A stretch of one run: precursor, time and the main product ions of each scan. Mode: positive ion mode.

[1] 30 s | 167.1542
84.9603 → 100
102.9706 → 24
120.9810 → 13
125.0709 → 4
125.9861 → 3
143.9968 → 6
167.1543 → 67

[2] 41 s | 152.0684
82.0143 → 3
83.0149 → 9
84.0450 → 3
86.0605 → 5
86.9932 → 4
87.9939 → 11
100.0247 → 15
101.0255 → 51
105.0036 → 12
106.0043 → 30
107.9602 → 11
110.0090 → 3
111.0098 → 13
118.0352 → 2
119.0360 → 9
119.9878 → 4
120.0657 → 3
124.0149 → 3
128.0194 → 21
129.0204 → 100
147.0309 → 9
152.0692 → 17

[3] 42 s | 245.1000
80.9484 → 13
82.9454 → 6
84.0814 → 1
86.9934 → 1
100.0246 → 2
105.0036 → 1
110.0091 → 1
116.0709 → 1
128.0194 → 10
137.0703 → 1
146.0294 → 1
180.9599 → 1
181.0977 → 1
186.1000 → 9
187.0580 → 1
197.0921 → 1
198.9259 → 14
199.1080 → 1
209.0925 → 2
216.9365 → 10
221.9419 → 14
221.9831 → 1
227.1031 → 1
230.0891 → 5
234.9471 → 1
239.9526 → 2
245.0970 → 100

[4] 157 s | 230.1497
81.0704 → 1
82.0658 → 1
84.0449 → 1
93.0703 → 1
95.0859 → 2
96.0562 → 1
96.0812 → 2
97.0400 → 1
100.0760 → 1
102.0666 → 1
112.0508 → 1
114.0663 → 3
116.0707 → 2
126.0663 → 2
152.1070 → 2
166.0855 → 1
170.0811 → 1
170.1171 → 2
184.0970 → 2
184.1323 → 1
194.1539 → 16
212.0924 → 3
212.1643 → 45
213.0767 → 1
230.1499 → 100

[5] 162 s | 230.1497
81.0704 → 1
82.0657 → 1
84.0449 → 1
93.0703 → 1
95.0858 → 2
96.0561 → 1
96.0812 → 1
97.0400 → 2
102.0666 → 1
112.0508 → 1
114.0664 → 3
126.0662 → 1
152.1068 → 1
170.1175 → 1
184.0967 → 2
194.1539 → 17
212.0918 → 3
212.1643 → 43
230.1502 → 100

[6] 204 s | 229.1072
79.0548 → 11
81.0705 → 19
83.0498 → 11
93.0704 → 7
95.0496 → 19
97.0652 → 11
99.0445 → 25
105.0703 → 6
107.0496 → 6
109.0651 → 15
113.0600 → 17
119.0857 → 10
121.1014 → 6
123.0806 → 12
125.0599 → 54
135.0804 → 8
137.0960 → 7
143.0704 → 6
151.0755 → 9
153.0546 → 56
165.0909 → 18
169.0863 → 13
169.1219 → 7
171.0654 → 7
183.1018 → 9
193.0859 → 12
211.0967 → 26
229.1055 → 100

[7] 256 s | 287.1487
79.0548 → 17
81.0705 → 30
83.0498 → 9
93.0704 → 4
95.0496 → 4
97.0653 → 13
107.0495 → 19
109.0652 → 5
111.0444 → 26
113.0600 → 39
119.0858 → 4
121.1013 → 3
125.0599 → 98
153.0547 → 100
165.0911 → 19
167.0703 → 4
167.1066 → 3
169.0860 → 96
183.1018 → 5
195.0658 → 4
211.0965 → 34
215.0889 → 6
223.0966 → 4
229.1068 → 11
242.1750 → 4
251.1280 → 4
269.1385 → 56
287.1475 → 53

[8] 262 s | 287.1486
79.0549 → 17
81.0705 → 22
83.0497 → 13
93.0703 → 11
97.0652 → 17
107.0494 → 17
107.0859 → 15
109.0651 → 13
111.0444 → 25
113.0601 → 33
119.0858 → 13
123.0808 → 10
125.0599 → 78
133.1014 → 13
135.0806 → 11
145.1012 → 14
153.0547 → 80
165.0910 → 21
169.0860 → 80
177.0906 → 12
205.1226 → 13
211.0961 → 24
215.0890 → 19
215.1241 → 12
223.0971 → 11
229.1062 → 13
269.1393 → 49
287.1465 → 100

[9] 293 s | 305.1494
93.0704 → 32
95.0495 → 35
105.0703 → 42
107.0859 → 38
109.0651 → 45
119.0856 → 39
130.0652 → 80
130.0866 → 41
136.0756 → 63
143.0856 → 32
145.1012 → 44
147.0804 → 32
148.0967 → 46
157.1010 → 49
159.1166 → 42
164.0704 → 100
171.1166 → 52
173.0955 → 35
185.1328 → 32
187.1115 → 43
199.1119 → 47
213.1276 → 42
227.1059 → 32
241.1210 → 60
259.1362 → 64
287.0976 → 51
287.1328 → 99
287.1676 → 55

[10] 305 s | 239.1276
81.0704 → 21
93.0704 → 24
95.0859 → 24
97.0652 → 20
99.0445 → 20
105.0702 → 31
107.0858 → 34
109.0651 → 31
109.1016 → 23
111.0808 → 26
119.0857 → 39
121.1013 → 23
123.0806 → 39
133.1012 → 61
135.0806 → 27
137.0597 → 28
137.0961 → 33
147.1169 → 31
151.1117 → 43
157.1013 → 20
161.0961 → 45
175.1117 → 75
179.1065 → 57
193.0845 → 20
193.1222 → 76
203.1062 → 39
221.1168 → 100
239.1256 → 57

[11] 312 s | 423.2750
80.0550 → 13
87.0446 → 11
89.0602 → 100
90.0635 → 3
102.0679 → 13
107.0859 → 2
117.0914 → 2
123.0805 → 2
124.0811 → 6
131.0704 → 3
133.0860 → 60
138.0912 → 3
146.0937 → 3
155.0989 → 6
164.1045 → 3
177.1121 → 20
199.1258 → 5
221.1382 → 6
239.1467 → 2
283.1745 → 4
405.1486 → 2

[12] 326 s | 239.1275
81.0705 → 22
93.0703 → 22
95.0859 → 20
97.0653 → 31
99.0445 → 23
105.0702 → 28
107.0859 → 40
109.0651 → 26
109.1015 → 18
119.0858 → 39
121.1014 → 24
123.0443 → 20
123.0806 → 28
125.0599 → 69
133.1012 → 58
135.0805 → 31
137.0597 → 100
137.0960 → 27
147.1167 → 42
151.1118 → 42
161.0960 → 38
165.0908 → 20
175.1118 → 78
179.1066 → 72
193.1223 → 81
203.1065 → 46
221.1171 → 95
239.1263 → 62

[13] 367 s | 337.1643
93.0704 → 25
95.0861 → 28
105.0701 → 26
107.0859 → 33
109.0650 → 27
109.1014 → 26
119.0857 → 31
121.1013 → 28
123.0806 → 25
133.1011 → 26
145.1012 → 32
149.0961 → 27
157.1012 → 27
161.0961 → 28
171.1168 → 31
185.1326 → 26
213.1275 → 30
217.1220 → 26
231.1377 → 34
245.1533 → 27
255.1384 → 32
273.1485 → 55
291.1591 → 36
301.1433 → 44
301.1802 → 35
319.1540 → 61
319.1908 → 36
337.1628 → 100

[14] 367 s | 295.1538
81.0705 → 34
93.0704 → 38
95.0860 → 39
105.0702 → 31
107.0859 → 41
109.1015 → 34
119.0857 → 43
121.1013 → 36
123.0807 → 35
133.1012 → 37
135.0804 → 31
145.1012 → 54
157.1011 → 34
159.1167 → 38
161.0961 → 41
171.1169 → 33
175.1119 → 36
189.1275 → 51
203.1429 → 31
217.1223 → 48
231.1379 → 89
235.1319 → 42
249.1482 → 54
259.1328 → 55
259.1690 → 55
277.1432 → 100
277.1792 → 31
295.1526 → 78

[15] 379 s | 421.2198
93.0704 → 19
95.0860 → 25
97.0654 → 16
105.0702 → 17
107.0859 → 31
109.0650 → 21
109.1016 → 18
119.0859 → 22
121.0647 → 20
121.1014 → 21
123.0810 → 21
133.1013 → 18
135.0806 → 19
145.1012 → 20
147.0805 → 17
149.0969 → 18
151.0751 → 19
157.1013 → 19
159.1164 → 23
161.0960 → 19
171.1173 → 16
173.0960 → 16
175.1120 → 17
187.1118 → 16
231.1378 → 16
385.1626 → 16
403.1681 → 28
421.2210 → 100

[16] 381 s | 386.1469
95.0859 → 3
107.0859 → 3
109.1015 → 3
117.0912 → 4
119.0859 → 3
123.0806 → 2
231.1382 → 3
259.1695 → 2
268.9784 → 8
269.9782 → 12
277.1439 → 3
284.0308 → 4
285.0094 → 12
286.0099 → 33
287.1643 → 5
304.0207 → 4
305.1387 → 3
305.1748 → 5
315.1591 → 4
323.1484 → 3
325.0938 → 12
333.1696 → 8
333.2066 → 3
351.1096 → 100
351.1808 → 7
368.1359 → 8
369.1200 → 55
386.1471 → 63

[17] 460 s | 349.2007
81.0705 → 24
93.0703 → 28
95.0860 → 31
105.0702 → 21
107.0859 → 32
109.1016 → 24
119.0858 → 27
121.1014 → 34
123.0806 → 74
131.0856 → 19
133.1011 → 24
135.0804 → 18
145.1010 → 27
147.1164 → 18
149.0961 → 21
157.1013 → 24
159.1168 → 23
161.0961 → 18
267.1745 → 18
271.1332 → 25
271.1692 → 17
285.1852 → 37
289.1435 → 36
303.1591 → 36
303.1956 → 23
313.1800 → 35
331.1900 → 72
349.1993 → 100

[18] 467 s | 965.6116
76.0399 → 6
126.0220 → 2
157.1009 → 2
158.0811 → 8
159.1168 → 4
161.1327 → 2
199.1479 → 4
201.1639 → 3
209.1323 → 13
211.1478 → 3
213.1636 → 7
215.1795 → 2
223.1483 → 2
225.1635 → 3
227.1431 → 9
227.1785 → 4
241.1948 → 3
295.2420 → 2
319.2419 → 22
337.2523 → 44
412.2843 → 100
430.2950 → 45
448.3055 → 12
464.2827 → 17
466.3162 → 7

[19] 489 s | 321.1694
81.0704 → 25
93.0703 → 26
95.0860 → 38
105.0701 → 24
107.0858 → 31
109.1015 → 31
119.0858 → 31
121.0285 → 30
121.1013 → 36
131.0857 → 19
133.1012 → 26
135.0803 → 21
135.1168 → 17
145.1013 → 22
147.1168 → 24
157.1011 → 19
159.1165 → 25
161.0962 → 28
177.0548 → 26
201.1279 → 18
223.0601 → 24
257.1539 → 25
257.1895 → 21
275.1641 → 63
285.1846 → 26
303.1584 → 34
303.1951 → 34
321.1679 → 100

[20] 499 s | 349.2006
81.0705 → 18
93.0704 → 17
95.0496 → 13
95.0859 → 22
105.0704 → 17
107.0858 → 28
109.0650 → 17
109.1014 → 19
119.0858 → 21
121.1013 → 19
123.0806 → 21
133.1012 → 21
135.0802 → 16
139.0755 → 15
145.1011 → 21
147.1171 → 16
149.0962 → 17
151.0751 → 12
157.1010 → 13
159.1167 → 18
285.0903 → 17
285.1850 → 27
287.1062 → 22
289.0869 → 13
303.1949 → 19
313.1796 → 25
331.1902 → 44
349.1989 → 100

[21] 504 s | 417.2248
81.0705 → 6
83.0496 → 6
93.0704 → 12
95.0496 → 6
95.0860 → 8
97.0652 → 6
105.0704 → 9
107.0861 → 10
109.0652 → 6
109.1016 → 9
117.0550 → 7
119.0855 → 10
121.1015 → 7
123.0806 → 7
123.1173 → 6
131.0856 → 8
133.1014 → 10
135.0806 → 6
145.1015 → 9
147.1173 → 6
149.0965 → 6
159.0803 → 6
159.1173 → 7
163.1122 → 6
189.1278 → 5
357.2034 → 16
399.2167 → 9
417.2294 → 100

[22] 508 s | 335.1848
81.0705 → 34
93.0704 → 34
95.0860 → 56
105.0702 → 32
107.0858 → 56
109.1015 → 56
119.0857 → 42
121.0287 → 33
121.1013 → 39
123.0806 → 38
133.1012 → 44
135.0805 → 29
135.1169 → 26
145.1011 → 43
147.1167 → 41
149.0961 → 28
157.1013 → 26
159.1169 → 38
163.1116 → 31
173.1324 → 26
175.1117 → 27
223.0602 → 44
271.2053 → 35
289.1797 → 54
299.2003 → 59
317.1742 → 35
317.2112 → 68
335.1831 → 100

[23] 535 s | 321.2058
81.0705 → 15
93.0704 → 17
95.0859 → 20
103.0394 → 66
105.0703 → 18
107.0495 → 39
107.0858 → 18
109.1015 → 20
119.0494 → 17
119.0857 → 18
121.0650 → 100
121.1015 → 16
133.0649 → 18
133.1012 → 19
135.0805 → 84
145.1013 → 16
147.0804 → 40
149.0961 → 14
159.1169 → 15
161.0962 → 28
163.1118 → 13
173.0960 → 21
177.0910 → 34
191.1067 → 71
223.0963 → 32
237.1120 → 66
303.1958 → 19
321.2045 → 56

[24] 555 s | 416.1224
91.0579 → 14
107.0857 → 2
109.1016 → 2
121.1015 → 3
250.0748 → 7
266.0146 → 2
282.0468 → 3
284.0255 → 11
292.0313 → 3
308.0617 → 7
324.0932 → 100
324.9864 → 3
342.9967 → 5
359.0283 → 20
398.1122 → 29
416.1230 → 12

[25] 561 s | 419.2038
81.0704 → 3
91.0578 → 2
92.0530 → 3
95.0859 → 4
105.0703 → 2
107.0861 → 3
109.1015 → 4
116.0894 → 2
119.0857 → 2
133.1014 → 3
145.1010 → 3
147.1170 → 2
197.1326 → 5
221.1339 → 3
239.1434 → 2
281.1902 → 2
345.0113 → 4
361.0416 → 3
369.0465 → 3
385.0804 → 6
401.1108 → 100
401.2212 → 2
419.1995 → 54

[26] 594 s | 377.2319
81.0705 → 23
93.0705 → 23
95.0496 → 16
95.0859 → 41
105.0703 → 23
107.0859 → 36
109.0651 → 17
109.1016 → 33
119.0857 → 32
121.1013 → 31
123.0805 → 29
125.0960 → 20
133.1012 → 36
135.1169 → 21
137.0961 → 17
145.1012 → 26
147.1169 → 32
157.1010 → 19
159.1169 → 24
173.1326 → 18
175.1119 → 29
197.1325 → 17
213.1634 → 26
257.1899 → 20
271.2060 → 23
299.2004 → 35
317.2104 → 21
377.2299 → 100

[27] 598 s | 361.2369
81.0705 → 39
83.0861 → 22
93.0703 → 19
95.0860 → 65
97.0653 → 11
97.1015 → 15
105.0703 → 20
107.0859 → 23
109.0652 → 12
109.1015 → 46
119.0858 → 19
121.1014 → 25
123.0805 → 12
123.1170 → 22
133.1012 → 23
135.1169 → 17
137.0962 → 33
145.1012 → 13
147.1168 → 27
149.1324 → 14
157.1011 → 13
159.1169 → 14
161.1326 → 15
185.1322 → 11
245.2265 → 27
263.2368 → 43
280.2635 → 35
361.2352 → 100

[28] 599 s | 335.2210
81.0705 → 8
93.0704 → 7
95.0860 → 11
105.0703 → 6
107.0859 → 10
109.0651 → 6
109.1015 → 11
117.0549 → 24
119.0857 → 9
121.1013 → 8
123.0806 → 15
123.1171 → 6
133.1013 → 7
145.1010 → 6
147.0804 → 10
147.1169 → 8
149.0961 → 6
151.1119 → 6
159.1168 → 7
165.0911 → 6
173.1325 → 5
191.1429 → 5
193.1226 → 5
207.1376 → 5
208.1456 → 6
299.2007 → 7
317.2112 → 14
335.2195 → 100

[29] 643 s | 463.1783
89.0602 → 5
91.0547 → 5
133.0860 → 3
227.0221 → 13
229.0015 → 15
247.0122 → 5
285.0428 → 5
287.0218 → 14
303.0533 → 22
305.0325 → 100
323.0432 → 5

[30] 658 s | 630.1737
91.0579 → 32
103.0394 → 3
149.0454 → 3
167.0555 → 4
223.0635 → 33
225.0428 → 30
227.0221 → 7
268.9783 → 11
281.0506 → 12
283.0300 → 6
285.0096 → 36
297.0821 → 9
299.0615 → 85
303.0208 → 6
355.0698 → 100
359.0279 → 11
371.1007 → 6
373.0806 → 12
429.0889 → 8

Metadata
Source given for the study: environmental samples
Acquired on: Q Exactive
Extract: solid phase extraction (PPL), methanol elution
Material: seawater dissolved organic matter
Depth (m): 11
Setting: nearshore
Method: C18 reverse phase, Q Exactive
Study: DOM samples from Aruba 2019
